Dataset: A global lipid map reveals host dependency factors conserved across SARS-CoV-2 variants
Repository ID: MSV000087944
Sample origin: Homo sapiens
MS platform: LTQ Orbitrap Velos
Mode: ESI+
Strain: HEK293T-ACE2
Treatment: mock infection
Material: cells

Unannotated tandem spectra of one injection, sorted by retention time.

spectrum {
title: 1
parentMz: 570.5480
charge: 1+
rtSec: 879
> mz 121.0047 intens 48
> mz 123.0207 intens 50
> mz 135.0662 intens 101
> mz 137.1379 intens 35
> mz 149.0679 intens 60
> mz 151.0699 intens 31
> mz 158.1604 intens 36
> mz 163.2095 intens 21
> mz 172.1488 intens 26
> mz 207.2400 intens 46
> mz 225.1487 intens 395
> mz 254.2557 intens 190
> mz 271.2496 intens 40
> mz 272.2977 intens 999
> mz 299.2869 intens 31
> mz 328.3218 intens 133
> mz 371.2996 intens 107
> mz 496.4862 intens 115
> mz 514.6171 intens 32
> mz 553.4200 intens 41
> mz 570.5413 intens 246
}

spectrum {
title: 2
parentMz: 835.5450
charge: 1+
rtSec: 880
> mz 120.9661 intens 124
> mz 168.0271 intens 255
> mz 225.2225 intens 30
> mz 266.0042 intens 999
> mz 272.2967 intens 28
> mz 570.5477 intens 315
> mz 592.5312 intens 48
}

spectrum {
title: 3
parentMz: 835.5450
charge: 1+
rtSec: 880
> mz 265.9323 intens 999
> mz 533.2985 intens 22
> mz 546.3692 intens 26
> mz 570.5516 intens 599
> mz 592.5435 intens 64
> mz 650.4902 intens 23
> mz 690.4632 intens 293
> mz 737.6166 intens 137
}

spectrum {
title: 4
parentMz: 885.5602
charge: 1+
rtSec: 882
> mz 339.3748 intens 184
> mz 384.3905 intens 145
> mz 481.0101 intens 123
> mz 483.1973 intens 343
> mz 501.3540 intens 142
> mz 502.2933 intens 155
> mz 503.2313 intens 673
> mz 521.2350 intens 205
> mz 527.0311 intens 151
> mz 595.4417 intens 347
> mz 599.8635 intens 197
> mz 625.5749 intens 684
> mz 699.4572 intens 261
> mz 700.5967 intens 999
> mz 723.6382 intens 229
> mz 740.9434 intens 368
> mz 748.6458 intens 139
> mz 788.0543 intens 130
> mz 807.3011 intens 159
> mz 825.5773 intens 143
> mz 854.5620 intens 227
> mz 868.6516 intens 316
}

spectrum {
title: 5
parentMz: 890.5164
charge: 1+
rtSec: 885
> mz 105.0695 intens 24
> mz 120.9662 intens 119
> mz 131.0854 intens 24
> mz 168.0270 intens 297
> mz 266.0043 intens 999
> mz 341.3054 intens 74
> mz 395.3181 intens 23
> mz 625.5215 intens 100
> mz 647.5039 intens 120
}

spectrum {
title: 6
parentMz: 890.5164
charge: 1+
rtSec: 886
> mz 265.9227 intens 999
> mz 341.2480 intens 134
> mz 588.2807 intens 79
> mz 606.3093 intens 48
> mz 624.8903 intens 61
> mz 625.5349 intens 758
> mz 647.4653 intens 737
> mz 744.8021 intens 30
> mz 745.4329 intens 700
> mz 792.5604 intens 190
> mz 805.4695 intens 22
> mz 858.5587 intens 24
}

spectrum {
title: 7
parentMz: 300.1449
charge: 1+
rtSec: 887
> mz 134.1330 intens 5
> mz 172.9791 intens 5
> mz 300.1451 intens 999
}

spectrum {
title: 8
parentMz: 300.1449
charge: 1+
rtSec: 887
> mz 83.0629 intens 105
> mz 111.1039 intens 52
> mz 159.0807 intens 44
> mz 163.1246 intens 42
> mz 178.0488 intens 32
> mz 181.0816 intens 54
> mz 198.2129 intens 37
> mz 200.1416 intens 34
> mz 218.0844 intens 61
> mz 224.9921 intens 41
> mz 226.1281 intens 40
> mz 229.1198 intens 41
> mz 241.2094 intens 70
> mz 243.1691 intens 35
> mz 253.2276 intens 41
> mz 254.2206 intens 127
> mz 264.9513 intens 62
> mz 267.3062 intens 83
> mz 271.1045 intens 53
> mz 281.2061 intens 102
> mz 282.2489 intens 360
> mz 283.1685 intens 999
}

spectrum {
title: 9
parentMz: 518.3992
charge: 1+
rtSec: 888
> mz 237.2833 intens 226
> mz 273.0902 intens 117
> mz 312.1096 intens 113
> mz 350.3289 intens 328
> mz 352.3848 intens 365
> mz 381.2817 intens 527
> mz 385.3474 intens 130
> mz 388.3871 intens 174
> mz 399.3658 intens 115
> mz 425.0912 intens 183
> mz 427.3222 intens 399
> mz 430.3684 intens 114
> mz 431.3434 intens 135
> mz 433.0980 intens 149
> mz 458.1259 intens 156
> mz 460.1094 intens 367
> mz 460.9466 intens 857
> mz 486.1326 intens 132
> mz 499.6704 intens 420
> mz 500.4855 intens 999
> mz 501.3073 intens 596
> mz 502.0884 intens 262
}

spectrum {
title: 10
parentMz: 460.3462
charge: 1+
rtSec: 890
> mz 122.1204 intens 409
> mz 284.2061 intens 281
> mz 292.1838 intens 476
> mz 293.2440 intens 357
> mz 296.1984 intens 253
> mz 309.2293 intens 275
> mz 311.2285 intens 532
> mz 324.2052 intens 292
> mz 325.2988 intens 243
> mz 353.3144 intens 270
> mz 366.1866 intens 271
> mz 375.2027 intens 321
> mz 378.2869 intens 494
> mz 388.0346 intens 241
> mz 400.3466 intens 344
> mz 402.0282 intens 318
> mz 404.1998 intens 495
> mz 418.9285 intens 837
> mz 428.2880 intens 348
> mz 442.3351 intens 999
> mz 443.4867 intens 995
> mz 451.3947 intens 455
}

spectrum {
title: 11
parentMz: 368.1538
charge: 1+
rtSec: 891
> mz 199.9663 intens 999
}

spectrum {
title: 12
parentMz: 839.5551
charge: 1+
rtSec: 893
> mz 433.5184 intens 316
> mz 494.1907 intens 241
> mz 506.4683 intens 239
> mz 525.3226 intens 229
> mz 537.6974 intens 364
> mz 589.2527 intens 273
> mz 639.9159 intens 333
> mz 646.2971 intens 272
> mz 654.7516 intens 791
> mz 685.1338 intens 231
> mz 703.8303 intens 293
> mz 717.6968 intens 304
> mz 745.5598 intens 225
> mz 752.3911 intens 439
> mz 762.4816 intens 235
> mz 769.3474 intens 218
> mz 780.8129 intens 999
> mz 801.7548 intens 338
> mz 802.6140 intens 480
> mz 803.5074 intens 302
> mz 809.1913 intens 624
> mz 821.5383 intens 706
}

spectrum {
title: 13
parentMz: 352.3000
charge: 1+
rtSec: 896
> mz 145.1318 intens 243
> mz 171.1643 intens 767
> mz 172.1645 intens 384
> mz 173.1730 intens 962
> mz 175.0863 intens 281
> mz 216.2581 intens 228
> mz 218.2096 intens 289
> mz 219.0691 intens 315
> mz 220.1587 intens 999
> mz 222.1620 intens 238
> mz 226.2151 intens 222
> mz 235.1591 intens 338
> mz 260.1443 intens 174
> mz 261.2451 intens 228
> mz 265.2381 intens 435
> mz 270.2240 intens 368
> mz 275.1960 intens 216
> mz 278.1613 intens 394
> mz 288.0764 intens 279
> mz 293.2343 intens 331
> mz 294.3129 intens 228
> mz 335.3312 intens 835
}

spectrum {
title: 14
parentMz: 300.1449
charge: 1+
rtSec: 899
> mz 118.0265 intens 27
> mz 123.1179 intens 35
> mz 143.1064 intens 90
> mz 144.0779 intens 25
> mz 145.0852 intens 112
> mz 158.9656 intens 22
> mz 167.0285 intens 26
> mz 168.1299 intens 46
> mz 199.0630 intens 42
> mz 210.1898 intens 52
> mz 221.0330 intens 59
> mz 222.1266 intens 23
> mz 225.1264 intens 87
> mz 240.1482 intens 101
> mz 243.1682 intens 112
> mz 254.2760 intens 40
> mz 268.2784 intens 86
> mz 272.3306 intens 79
> mz 282.1919 intens 331
> mz 283.1902 intens 999
}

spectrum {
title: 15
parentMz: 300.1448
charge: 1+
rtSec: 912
> mz 72.0984 intens 35
> mz 86.1069 intens 29
> mz 129.0758 intens 24
> mz 156.0161 intens 29
> mz 183.0788 intens 29
> mz 184.0408 intens 93
> mz 190.1806 intens 43
> mz 225.2419 intens 24
> mz 236.2857 intens 48
> mz 240.2654 intens 113
> mz 241.0667 intens 36
> mz 243.2547 intens 58
> mz 244.2458 intens 23
> mz 255.2451 intens 41
> mz 258.2557 intens 30
> mz 264.1065 intens 70
> mz 265.2202 intens 64
> mz 268.3353 intens 54
> mz 280.3374 intens 47
> mz 281.2883 intens 120
> mz 282.1967 intens 531
> mz 283.2425 intens 999
}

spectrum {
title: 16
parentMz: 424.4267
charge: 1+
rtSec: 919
> mz 104.9887 intens 126
> mz 131.1037 intens 38
> mz 158.9691 intens 81
> mz 184.0825 intens 31
> mz 207.1150 intens 23
> mz 225.0990 intens 459
> mz 239.1210 intens 44
> mz 275.2223 intens 20
> mz 301.1206 intens 999
> mz 301.9641 intens 46
> mz 323.2220 intens 20
> mz 329.3010 intens 56
> mz 341.2840 intens 44
> mz 354.1970 intens 25
> mz 364.4036 intens 28
> mz 365.2371 intens 55
> mz 366.7824 intens 28
> mz 383.1937 intens 29
> mz 406.3922 intens 69
> mz 407.3509 intens 272
}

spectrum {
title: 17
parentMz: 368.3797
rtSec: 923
> mz 199.9724 intens 62
> mz 284.3376 intens 303
> mz 285.3316 intens 999
> mz 286.3426 intens 270
}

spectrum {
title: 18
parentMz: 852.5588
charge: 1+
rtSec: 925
> mz 184.0165 intens 999
> mz 510.4283 intens 30
> mz 512.0814 intens 28
> mz 524.4845 intens 23
> mz 552.6771 intens 37
> mz 563.2277 intens 25
> mz 569.0499 intens 39
> mz 570.4211 intens 27
> mz 641.2477 intens 21
> mz 667.7003 intens 26
> mz 691.3976 intens 25
> mz 729.4554 intens 27
> mz 750.8751 intens 48
> mz 765.5306 intens 126
> mz 805.5007 intens 74
> mz 834.7773 intens 113
> mz 835.9156 intens 28
> mz 842.5370 intens 90
> mz 852.5535 intens 54
}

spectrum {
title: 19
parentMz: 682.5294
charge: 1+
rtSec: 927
> mz 184.0738 intens 999
> mz 185.0775 intens 266
> mz 186.0783 intens 117
}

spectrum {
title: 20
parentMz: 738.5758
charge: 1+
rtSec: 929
> mz 91.0610 intens 29
> mz 171.8751 intens 34
> mz 184.0740 intens 999
> mz 185.0775 intens 314
> mz 186.0782 intens 128
> mz 195.9373 intens 28
> mz 225.7917 intens 37
> mz 259.2562 intens 31
> mz 313.8552 intens 26
> mz 317.1572 intens 36
> mz 351.2105 intens 29
> mz 355.1115 intens 28
> mz 357.7395 intens 31
> mz 413.9725 intens 27
> mz 423.4042 intens 32
> mz 495.6771 intens 33
> mz 544.9972 intens 29
> mz 596.9208 intens 32
> mz 601.4295 intens 33
> mz 637.8064 intens 30
}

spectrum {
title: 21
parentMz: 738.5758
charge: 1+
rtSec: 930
> mz 183.9940 intens 999
> mz 185.0668 intens 299
> mz 186.0924 intens 208
> mz 251.7162 intens 45
> mz 283.3196 intens 34
> mz 339.1587 intens 34
> mz 349.0677 intens 33
> mz 365.1857 intens 33
> mz 377.2318 intens 53
> mz 384.0673 intens 42
> mz 424.3478 intens 143
> mz 480.2418 intens 119
> mz 483.4290 intens 36
> mz 497.5394 intens 56
> mz 553.4754 intens 38
> mz 589.0051 intens 62
> mz 597.0010 intens 33
> mz 658.5012 intens 30
> mz 679.4644 intens 121
> mz 694.6817 intens 165
> mz 720.5866 intens 76
> mz 728.0997 intens 56
}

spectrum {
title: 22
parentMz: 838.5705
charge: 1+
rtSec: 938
> mz 184.1026 intens 244
> mz 235.9577 intens 179
> mz 240.2925 intens 117
> mz 257.9448 intens 999
> mz 281.2775 intens 65
> mz 324.3586 intens 183
> mz 327.1724 intens 126
> mz 452.3137 intens 62
> mz 540.4534 intens 105
> mz 541.2635 intens 58
> mz 544.3657 intens 244
> mz 581.3616 intens 936
> mz 603.6403 intens 252
> mz 624.5681 intens 55
> mz 639.6183 intens 54
> mz 693.4117 intens 114
> mz 702.5233 intens 104
> mz 737.5314 intens 96
> mz 778.6382 intens 70
> mz 780.5793 intens 68
> mz 804.6904 intens 67
> mz 820.5363 intens 111
}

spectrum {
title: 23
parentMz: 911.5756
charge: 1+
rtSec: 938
> mz 229.1215 intens 104
> mz 283.0037 intens 81
> mz 284.0722 intens 129
> mz 285.0633 intens 159
> mz 414.9993 intens 89
> mz 463.5011 intens 110
> mz 573.3625 intens 130
> mz 626.0093 intens 71
> mz 629.0518 intens 66
> mz 641.6373 intens 103
> mz 649.6765 intens 328
> mz 651.0875 intens 566
> mz 651.7552 intens 999
> mz 652.5903 intens 90
> mz 707.5724 intens 60
> mz 797.5209 intens 68
> mz 835.6311 intens 69
> mz 851.2369 intens 73
> mz 869.3370 intens 63
> mz 875.9782 intens 125
> mz 893.5905 intens 430
> mz 894.7667 intens 78
}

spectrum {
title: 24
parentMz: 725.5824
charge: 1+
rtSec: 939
> mz 184.0788 intens 999
> mz 185.0831 intens 220
> mz 282.3227 intens 58
> mz 361.4157 intens 56
> mz 365.3579 intens 109
> mz 377.8420 intens 85
> mz 419.1761 intens 246
> mz 422.4116 intens 57
> mz 489.4425 intens 52
> mz 547.0945 intens 77
> mz 553.6208 intens 60
> mz 558.4205 intens 96
> mz 562.0255 intens 68
> mz 599.2596 intens 63
> mz 620.0997 intens 66
> mz 627.7046 intens 190
> mz 664.1815 intens 127
> mz 665.5320 intens 142
> mz 666.5441 intens 183
> mz 667.4579 intens 108
> mz 707.0847 intens 125
> mz 717.2446 intens 75
}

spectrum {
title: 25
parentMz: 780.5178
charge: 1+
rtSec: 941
> mz 102.0550 intens 180
> mz 184.0738 intens 999
> mz 185.0776 intens 105
> mz 186.0794 intens 61
> mz 199.1693 intens 102
> mz 227.2012 intens 383
> mz 255.2323 intens 390
> mz 283.2639 intens 81
> mz 311.1346 intens 20
> mz 376.7053 intens 21
> mz 423.3989 intens 24
> mz 468.2393 intens 21
> mz 489.4474 intens 35
> mz 507.4575 intens 52
> mz 555.9122 intens 23
> mz 563.4887 intens 20
> mz 575.7942 intens 28
> mz 581.4918 intens 75
> mz 606.8051 intens 21
> mz 780.5255 intens 45
}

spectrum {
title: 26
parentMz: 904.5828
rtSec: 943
> mz 265.0193 intens 449
> mz 279.9686 intens 314
> mz 288.9070 intens 419
> mz 429.3665 intens 265
> mz 543.2043 intens 274
> mz 544.3633 intens 404
> mz 573.4963 intens 418
> mz 599.7858 intens 323
> mz 625.5582 intens 999
> mz 643.3740 intens 273
> mz 648.4413 intens 452
> mz 654.4222 intens 259
> mz 762.8870 intens 638
> mz 799.3880 intens 440
> mz 829.0754 intens 615
> mz 844.5723 intens 236
> mz 846.4638 intens 536
> mz 872.4949 intens 329
> mz 886.8276 intens 541
> mz 889.1995 intens 314
> mz 896.3019 intens 245
> mz 898.1996 intens 764
}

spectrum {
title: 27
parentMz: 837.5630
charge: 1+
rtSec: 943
> mz 184.0092 intens 133
> mz 227.1197 intens 170
> mz 483.3248 intens 121
> mz 507.1713 intens 137
> mz 509.3606 intens 99
> mz 623.4274 intens 621
> mz 633.2856 intens 125
> mz 651.9699 intens 467
> mz 652.6210 intens 999
> mz 674.8898 intens 252
> mz 696.5101 intens 147
> mz 708.4346 intens 126
> mz 715.9083 intens 595
> mz 720.4551 intens 110
> mz 742.6407 intens 129
> mz 752.5478 intens 167
> mz 777.3048 intens 185
> mz 793.7113 intens 153
> mz 802.0495 intens 253
> mz 807.0247 intens 216
> mz 817.1355 intens 213
> mz 819.6282 intens 596
}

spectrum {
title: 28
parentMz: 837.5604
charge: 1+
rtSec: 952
> mz 255.1481 intens 76
> mz 369.3354 intens 59
> mz 463.4593 intens 107
> mz 481.5561 intens 31
> mz 496.2400 intens 29
> mz 498.4409 intens 32
> mz 507.2728 intens 29
> mz 512.5148 intens 133
> mz 534.3409 intens 99
> mz 536.6276 intens 56
> mz 556.3464 intens 139
> mz 579.7056 intens 42
> mz 584.5303 intens 51
> mz 624.4086 intens 44
> mz 625.7477 intens 58
> mz 650.6676 intens 177
> mz 651.7512 intens 97
> mz 652.6625 intens 999
> mz 680.1050 intens 62
> mz 692.7224 intens 58
> mz 736.5477 intens 41
> mz 809.7634 intens 37
}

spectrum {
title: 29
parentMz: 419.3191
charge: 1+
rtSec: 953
> mz 95.1291 intens 26
> mz 103.0233 intens 114
> mz 111.0889 intens 128
> mz 120.9265 intens 489
> mz 125.0617 intens 104
> mz 127.1176 intens 44
> mz 139.0251 intens 60
> mz 141.1487 intens 22
> mz 148.9631 intens 879
> mz 153.1638 intens 64
> mz 167.0938 intens 100
> mz 181.2108 intens 30
> mz 183.2082 intens 26
> mz 251.0793 intens 130
> mz 253.1559 intens 332
> mz 275.1653 intens 26
> mz 293.0620 intens 30
> mz 355.3017 intens 24
> mz 371.3304 intens 27
> mz 373.0777 intens 999
> mz 401.4172 intens 32
}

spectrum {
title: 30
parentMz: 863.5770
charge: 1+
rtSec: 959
> mz 236.1885 intens 201
> mz 326.1127 intens 265
> mz 348.2314 intens 552
> mz 391.1761 intens 199
> mz 408.2836 intens 236
> mz 441.1921 intens 253
> mz 507.4155 intens 939
> mz 529.4091 intens 188
> mz 564.3431 intens 284
> mz 580.3567 intens 430
> mz 601.9624 intens 219
> mz 619.3321 intens 256
> mz 626.5085 intens 230
> mz 627.6806 intens 293
> mz 628.4501 intens 461
> mz 638.4692 intens 344
> mz 650.5662 intens 456
> mz 787.8519 intens 185
> mz 840.7015 intens 999
> mz 845.6820 intens 209
> mz 847.5798 intens 589
> mz 848.4042 intens 328
}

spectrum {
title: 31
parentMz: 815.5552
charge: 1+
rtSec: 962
> mz 183.9826 intens 999
> mz 227.0887 intens 542
> mz 504.3959 intens 342
> mz 519.2050 intens 406
> mz 570.5724 intens 280
> mz 575.3134 intens 413
> mz 593.8176 intens 510
> mz 601.7807 intens 359
> mz 647.5063 intens 956
> mz 659.3573 intens 294
> mz 671.5325 intens 499
> mz 674.4939 intens 306
> mz 696.3260 intens 580
> mz 697.2955 intens 368
> mz 739.5676 intens 381
> mz 745.5348 intens 399
> mz 756.6150 intens 621
> mz 757.3053 intens 469
> mz 758.5026 intens 536
> mz 796.8088 intens 898
> mz 797.6531 intens 629
> mz 798.5966 intens 992
}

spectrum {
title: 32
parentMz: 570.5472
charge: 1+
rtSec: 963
> mz 121.1039 intens 39
> mz 123.0668 intens 50
> mz 125.1099 intens 24
> mz 135.0287 intens 100
> mz 137.1589 intens 42
> mz 149.0561 intens 61
> mz 150.1815 intens 20
> mz 151.1466 intens 36
> mz 153.0800 intens 20
> mz 158.1623 intens 35
> mz 163.1942 intens 31
> mz 207.2183 intens 31
> mz 225.1550 intens 502
> mz 254.2453 intens 220
> mz 271.2765 intens 32
> mz 272.2539 intens 999
> mz 328.2910 intens 137
> mz 496.5438 intens 134
> mz 514.5688 intens 28
}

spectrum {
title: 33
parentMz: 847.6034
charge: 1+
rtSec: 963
> mz 222.0718 intens 142
> mz 297.0541 intens 79
> mz 506.3579 intens 364
> mz 518.4001 intens 309
> mz 570.5123 intens 95
> mz 626.4973 intens 459
> mz 639.3157 intens 44
> mz 671.0762 intens 185
> mz 743.3770 intens 289
> mz 746.8002 intens 210
> mz 789.5190 intens 999
> mz 815.5029 intens 89
}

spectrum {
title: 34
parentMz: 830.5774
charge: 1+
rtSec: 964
> mz 184.0840 intens 224
> mz 185.0938 intens 89
> mz 186.0396 intens 115
> mz 305.2280 intens 43
> mz 437.1922 intens 83
> mz 541.2975 intens 236
> mz 570.5615 intens 999
> mz 581.5694 intens 42
> mz 586.9415 intens 54
> mz 587.7090 intens 61
> mz 588.3774 intens 125
> mz 600.5753 intens 124
> mz 644.9310 intens 63
> mz 712.9792 intens 79
> mz 713.6540 intens 110
> mz 718.5681 intens 39
> mz 730.5554 intens 38
> mz 743.6102 intens 116
> mz 784.5226 intens 47
> mz 799.1003 intens 75
> mz 812.6201 intens 206
> mz 814.2990 intens 98
}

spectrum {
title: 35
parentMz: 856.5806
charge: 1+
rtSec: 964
> mz 184.0071 intens 999
> mz 184.9953 intens 273
> mz 186.0204 intens 61
> mz 257.9696 intens 201
> mz 283.9828 intens 31
> mz 284.9562 intens 20
> mz 570.4517 intens 22
> mz 572.4571 intens 49
> mz 573.7339 intens 29
> mz 595.6599 intens 42
> mz 596.4236 intens 45
> mz 599.5979 intens 683
> mz 600.6019 intens 28
> mz 674.4141 intens 29
> mz 755.7128 intens 111
> mz 796.4415 intens 33
> mz 838.6890 intens 76
}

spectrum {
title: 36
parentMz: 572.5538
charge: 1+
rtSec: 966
> mz 122.1326 intens 51
> mz 123.1348 intens 59
> mz 135.1533 intens 124
> mz 136.0852 intens 64
> mz 137.0369 intens 61
> mz 149.0983 intens 71
> mz 150.1451 intens 67
> mz 151.1674 intens 59
> mz 207.1228 intens 54
> mz 225.2191 intens 487
> mz 226.1945 intens 447
> mz 227.2517 intens 75
> mz 255.2805 intens 195
> mz 256.3167 intens 60
> mz 272.3056 intens 852
> mz 273.3093 intens 999
> mz 274.2972 intens 232
> mz 328.3301 intens 102
> mz 329.3264 intens 195
> mz 330.3262 intens 55
> mz 497.6045 intens 167
> mz 498.5866 intens 103
}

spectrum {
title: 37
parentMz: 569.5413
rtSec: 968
> mz 125.0505 intens 75
> mz 135.1309 intens 208
> mz 137.1297 intens 73
> mz 144.1911 intens 63
> mz 149.1389 intens 45
> mz 150.0669 intens 76
> mz 151.1857 intens 52
> mz 153.1996 intens 33
> mz 163.1862 intens 156
> mz 205.0032 intens 29
> mz 225.2328 intens 663
> mz 253.2871 intens 214
> mz 265.2521 intens 33
> mz 271.3010 intens 438
> mz 272.2724 intens 999
> mz 285.2303 intens 36
> mz 327.3690 intens 20
> mz 401.3423 intens 113
> mz 496.5212 intens 175
> mz 514.6208 intens 59
> mz 552.5174 intens 33
}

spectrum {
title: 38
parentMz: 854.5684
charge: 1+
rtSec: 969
> mz 183.9617 intens 999
> mz 282.9026 intens 247
> mz 283.8899 intens 72
> mz 285.0137 intens 49
> mz 570.4075 intens 54
> mz 571.5346 intens 21
> mz 572.5348 intens 66
> mz 593.5275 intens 38
> mz 594.5212 intens 102
> mz 612.5208 intens 31
}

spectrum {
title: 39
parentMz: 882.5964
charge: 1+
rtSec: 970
> mz 227.2223 intens 28
> mz 258.0440 intens 514
> mz 289.0378 intens 31
> mz 331.2200 intens 28
> mz 339.1891 intens 24
> mz 624.6782 intens 73
> mz 625.5477 intens 999
> mz 626.6214 intens 54
> mz 780.9634 intens 32
> mz 781.5674 intens 256
> mz 834.6119 intens 36
}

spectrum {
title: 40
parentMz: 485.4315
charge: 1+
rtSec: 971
> mz 131.1449 intens 122
> mz 173.1669 intens 127
> mz 212.8429 intens 242
> mz 225.0781 intens 206
> mz 243.1910 intens 112
> mz 257.0797 intens 129
> mz 286.2551 intens 125
> mz 291.2668 intens 181
> mz 302.2428 intens 131
> mz 312.3428 intens 551
> mz 313.2021 intens 187
> mz 318.3173 intens 940
> mz 331.2519 intens 160
> mz 351.3233 intens 132
> mz 383.2948 intens 112
> mz 384.0798 intens 181
> mz 395.0992 intens 276
> mz 429.3332 intens 681
> mz 451.5449 intens 192
> mz 467.2437 intens 999
> mz 468.4163 intens 371
> mz 469.2396 intens 181
}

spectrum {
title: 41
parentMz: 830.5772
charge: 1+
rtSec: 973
> mz 184.1226 intens 426
> mz 185.0741 intens 76
> mz 221.9539 intens 58
> mz 265.1307 intens 112
> mz 283.2219 intens 53
> mz 362.2718 intens 26
> mz 427.1536 intens 24
> mz 448.3162 intens 27
> mz 462.3674 intens 66
> mz 496.8257 intens 126
> mz 540.5014 intens 29
> mz 541.3998 intens 48
> mz 570.6060 intens 999
> mz 571.6746 intens 116
> mz 577.7783 intens 56
> mz 588.3010 intens 52
> mz 650.6286 intens 22
> mz 685.4108 intens 26
> mz 717.0577 intens 37
> mz 735.3699 intens 56
> mz 805.7415 intens 82
> mz 812.7047 intens 73
}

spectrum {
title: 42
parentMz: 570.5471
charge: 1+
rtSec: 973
> mz 121.0711 intens 35
> mz 123.0581 intens 52
> mz 125.1539 intens 31
> mz 135.1429 intens 111
> mz 136.1278 intens 37
> mz 137.0736 intens 45
> mz 144.0751 intens 26
> mz 151.0822 intens 52
> mz 153.1573 intens 30
> mz 158.1912 intens 40
> mz 207.2554 intens 40
> mz 225.1773 intens 428
> mz 226.2028 intens 149
> mz 254.1940 intens 210
> mz 255.2611 intens 79
> mz 272.2996 intens 999
> mz 273.2914 intens 437
> mz 283.2480 intens 25
> mz 328.3212 intens 125
> mz 329.3646 intens 68
> mz 496.4757 intens 72
> mz 497.5847 intens 78
}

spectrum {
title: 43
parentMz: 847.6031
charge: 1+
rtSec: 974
> mz 199.1829 intens 62
> mz 220.9198 intens 99
> mz 222.0789 intens 715
> mz 223.2299 intens 130
> mz 269.2683 intens 53
> mz 367.2570 intens 180
> mz 403.2271 intens 43
> mz 480.4969 intens 45
> mz 577.5408 intens 48
> mz 604.7504 intens 276
> mz 676.0448 intens 151
> mz 676.7403 intens 94
> mz 722.5298 intens 144
> mz 746.3755 intens 117
> mz 747.6003 intens 999
> mz 761.7101 intens 205
> mz 763.0505 intens 237
> mz 789.5460 intens 135
> mz 790.4230 intens 255
> mz 816.5123 intens 237
> mz 830.5754 intens 392
> mz 831.6086 intens 434
}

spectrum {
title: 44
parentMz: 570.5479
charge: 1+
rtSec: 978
> mz 121.1402 intens 29
> mz 123.0251 intens 50
> mz 125.1602 intens 22
> mz 135.0507 intens 102
> mz 137.0526 intens 42
> mz 149.0412 intens 57
> mz 151.0852 intens 35
> mz 153.1620 intens 24
> mz 163.0808 intens 25
> mz 172.2054 intens 36
> mz 207.2331 intens 58
> mz 225.1652 intens 475
> mz 226.1477 intens 21
> mz 253.2845 intens 23
> mz 254.2817 intens 214
> mz 271.3152 intens 51
> mz 272.2726 intens 999
> mz 328.3535 intens 152
> mz 371.2469 intens 26
> mz 496.5528 intens 125
> mz 514.4410 intens 38
}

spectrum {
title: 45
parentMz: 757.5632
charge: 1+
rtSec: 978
> mz 90.0420 intens 37
> mz 91.9836 intens 40
> mz 92.9170 intens 37
> mz 95.0857 intens 68
> mz 158.0602 intens 39
> mz 175.9550 intens 42
> mz 184.0738 intens 251
> mz 238.7729 intens 41
> mz 317.1150 intens 41
> mz 321.6637 intens 38
> mz 422.8058 intens 44
> mz 513.4734 intens 45
> mz 537.9509 intens 45
> mz 555.1649 intens 43
> mz 570.5478 intens 144
> mz 571.5563 intens 187
> mz 572.5548 intens 999
> mz 588.8776 intens 45
> mz 649.4387 intens 43
> mz 720.6083 intens 50
}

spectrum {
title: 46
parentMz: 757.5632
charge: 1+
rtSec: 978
> mz 570.5147 intens 175
> mz 571.6205 intens 232
> mz 572.5416 intens 999
}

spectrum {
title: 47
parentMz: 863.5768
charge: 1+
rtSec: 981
> mz 238.0237 intens 223
> mz 253.9993 intens 101
> mz 331.2484 intens 103
> mz 389.4701 intens 89
> mz 432.2936 intens 113
> mz 539.6081 intens 154
> mz 562.6146 intens 60
> mz 570.6356 intens 170
> mz 579.5304 intens 83
> mz 583.3688 intens 75
> mz 603.5352 intens 113
> mz 667.4244 intens 112
> mz 673.3834 intens 167
> mz 677.5911 intens 99
> mz 678.6587 intens 999
> mz 704.5181 intens 103
> mz 760.5893 intens 67
> mz 761.4439 intens 125
> mz 805.0222 intens 76
> mz 805.7444 intens 352
> mz 821.2719 intens 84
> mz 845.7023 intens 152
}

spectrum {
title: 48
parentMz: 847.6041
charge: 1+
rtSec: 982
> mz 221.9769 intens 463
> mz 223.1405 intens 174
> mz 283.0392 intens 102
> mz 487.2759 intens 130
> mz 503.5598 intens 138
> mz 507.3603 intens 179
> mz 563.4422 intens 99
> mz 604.5480 intens 808
> mz 648.8090 intens 250
> mz 662.5968 intens 110
> mz 683.4618 intens 98
> mz 698.7644 intens 162
> mz 734.6906 intens 155
> mz 735.5637 intens 423
> mz 736.3727 intens 217
> mz 746.8065 intens 215
> mz 749.7835 intens 466
> mz 788.8935 intens 433
> mz 789.5119 intens 999
> mz 816.4727 intens 97
> mz 833.6021 intens 110
> mz 847.5960 intens 157
}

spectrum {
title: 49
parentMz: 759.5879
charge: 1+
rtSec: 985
> mz 281.1658 intens 23
> mz 355.9490 intens 105
> mz 361.3537 intens 29
> mz 401.4525 intens 56
> mz 410.3300 intens 22
> mz 429.0809 intens 39
> mz 429.7379 intens 27
> mz 450.5360 intens 131
> mz 486.2849 intens 57
> mz 504.1130 intens 192
> mz 572.5660 intens 346
> mz 574.4427 intens 999
> mz 575.0574 intens 34
> mz 615.7083 intens 26
> mz 618.5233 intens 98
> mz 684.0929 intens 230
> mz 700.6216 intens 80
> mz 701.3774 intens 96
> mz 706.2864 intens 94
> mz 727.8882 intens 44
> mz 729.7550 intens 110
> mz 741.9468 intens 400
}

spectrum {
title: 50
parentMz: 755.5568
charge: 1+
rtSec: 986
> mz 93.8883 intens 22
> mz 95.0852 intens 29
> mz 184.0739 intens 999
> mz 185.0773 intens 140
> mz 186.0776 intens 93
> mz 225.2208 intens 46
> mz 231.0409 intens 23
> mz 270.3285 intens 27
> mz 273.2988 intens 47
> mz 299.2580 intens 27
> mz 300.2611 intens 48
> mz 366.9443 intens 24
> mz 473.4538 intens 31
> mz 549.6014 intens 31
> mz 562.4308 intens 27
> mz 570.5486 intens 114
> mz 571.5519 intens 839
> mz 588.6403 intens 38
> mz 624.2744 intens 27
}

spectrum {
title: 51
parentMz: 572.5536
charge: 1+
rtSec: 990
> mz 121.0700 intens 54
> mz 123.1535 intens 65
> mz 135.0711 intens 115
> mz 136.0315 intens 81
> mz 137.0854 intens 76
> mz 149.0823 intens 63
> mz 150.1598 intens 57
> mz 172.1474 intens 61
> mz 207.1489 intens 63
> mz 225.1478 intens 480
> mz 226.1798 intens 423
> mz 227.1319 intens 92
> mz 254.2236 intens 207
> mz 255.2555 intens 223
> mz 272.2516 intens 815
> mz 273.2552 intens 999
> mz 274.2622 intens 264
> mz 328.2998 intens 102
> mz 329.2849 intens 200
> mz 330.3430 intens 56
> mz 497.5109 intens 162
> mz 498.5037 intens 116
}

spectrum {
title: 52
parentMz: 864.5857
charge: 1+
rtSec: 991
> mz 240.1241 intens 25
> mz 257.9351 intens 371
> mz 281.2374 intens 78
> mz 361.2303 intens 36
> mz 383.1923 intens 25
> mz 385.2350 intens 48
> mz 493.4193 intens 31
> mz 606.1421 intens 48
> mz 607.4395 intens 999
> mz 624.3881 intens 46
> mz 655.4141 intens 22
> mz 665.5878 intens 27
> mz 677.9777 intens 21
> mz 679.7028 intens 39
> mz 762.7326 intens 26
> mz 763.4632 intens 213
> mz 805.6898 intens 21
> mz 806.5723 intens 75
> mz 832.7198 intens 23
}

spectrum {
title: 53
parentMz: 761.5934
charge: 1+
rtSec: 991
> mz 184.0688 intens 80
> mz 312.3287 intens 37
> mz 351.2360 intens 30
> mz 390.1927 intens 37
> mz 394.4669 intens 36
> mz 448.5228 intens 24
> mz 496.4990 intens 66
> mz 548.2808 intens 35
> mz 570.5768 intens 424
> mz 575.6254 intens 43
> mz 576.5358 intens 999
> mz 577.1498 intens 56
> mz 588.6818 intens 44
> mz 620.5013 intens 182
> mz 621.4869 intens 51
> mz 642.5867 intens 35
> mz 677.6558 intens 90
> mz 686.5125 intens 53
> mz 701.3651 intens 90
> mz 744.0692 intens 156
}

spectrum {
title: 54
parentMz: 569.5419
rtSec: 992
> mz 122.0858 intens 56
> mz 123.1060 intens 70
> mz 125.1203 intens 29
> mz 135.1786 intens 146
> mz 137.1169 intens 81
> mz 143.1832 intens 40
> mz 149.1227 intens 161
> mz 151.0710 intens 32
> mz 167.2020 intens 30
> mz 171.1953 intens 64
> mz 187.1722 intens 35
> mz 225.1598 intens 701
> mz 243.2932 intens 53
> mz 270.2484 intens 54
> mz 271.2662 intens 999
> mz 327.2244 intens 140
> mz 328.3948 intens 42
> mz 384.4044 intens 55
> mz 449.6884 intens 43
> mz 495.5761 intens 162
> mz 513.4474 intens 50
> mz 514.5731 intens 43
}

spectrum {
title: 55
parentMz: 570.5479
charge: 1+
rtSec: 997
> mz 121.0480 intens 37
> mz 123.1351 intens 78
> mz 135.1107 intens 152
> mz 136.0282 intens 29
> mz 136.9771 intens 39
> mz 149.0630 intens 69
> mz 151.1330 intens 64
> mz 153.0796 intens 36
> mz 158.1911 intens 47
> mz 163.0838 intens 60
> mz 172.2144 intens 36
> mz 207.1757 intens 49
> mz 225.1369 intens 565
> mz 226.1714 intens 203
> mz 254.2416 intens 206
> mz 272.2350 intens 999
> mz 273.2507 intens 524
> mz 328.3255 intens 135
> mz 329.3469 intens 89
> mz 496.4904 intens 87
> mz 497.5620 intens 103
> mz 570.5545 intens 563
}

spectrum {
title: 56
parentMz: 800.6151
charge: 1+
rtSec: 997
> mz 184.1017 intens 322
> mz 230.8750 intens 293
> mz 283.2186 intens 100
> mz 327.2291 intens 76
> mz 483.2178 intens 72
> mz 510.2595 intens 69
> mz 511.1275 intens 371
> mz 545.4166 intens 216
> mz 569.5287 intens 165
> mz 570.5906 intens 513
> mz 571.5577 intens 722
> mz 615.4708 intens 470
> mz 617.4061 intens 177
> mz 627.6155 intens 390
> mz 703.4692 intens 129
> mz 712.4553 intens 91
> mz 713.4695 intens 514
> mz 714.0715 intens 126
> mz 741.4771 intens 999
> mz 742.7697 intens 82
> mz 782.3871 intens 101
> mz 783.5294 intens 219
}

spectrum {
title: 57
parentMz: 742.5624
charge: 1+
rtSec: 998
> mz 184.0424 intens 999
> mz 558.7286 intens 35
> mz 570.4257 intens 216
> mz 571.5824 intens 138
> mz 601.5197 intens 77
> mz 644.5393 intens 34
> mz 683.4810 intens 212
> mz 684.6034 intens 24
> mz 707.6033 intens 39
}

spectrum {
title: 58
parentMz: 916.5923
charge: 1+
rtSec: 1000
> mz 227.0776 intens 123
> mz 255.2664 intens 125
> mz 316.1730 intens 184
> mz 328.9667 intens 102
> mz 334.0075 intens 101
> mz 457.1937 intens 144
> mz 504.2561 intens 96
> mz 549.0154 intens 95
> mz 556.3687 intens 86
> mz 570.5774 intens 163
> mz 610.8121 intens 491
> mz 625.7531 intens 86
> mz 627.3588 intens 251
> mz 656.6647 intens 139
> mz 674.9719 intens 109
> mz 720.1422 intens 95
> mz 802.5790 intens 999
> mz 803.3980 intens 254
> mz 866.1008 intens 89
> mz 898.7181 intens 91
> mz 899.7742 intens 160
> mz 903.9097 intens 247
}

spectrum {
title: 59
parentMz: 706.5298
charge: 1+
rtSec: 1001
> mz 184.0738 intens 999
> mz 185.0774 intens 276
> mz 186.0782 intens 126
}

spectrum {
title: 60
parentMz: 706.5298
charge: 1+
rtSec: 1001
> mz 184.0280 intens 999
> mz 185.0233 intens 325
> mz 186.0347 intens 137
}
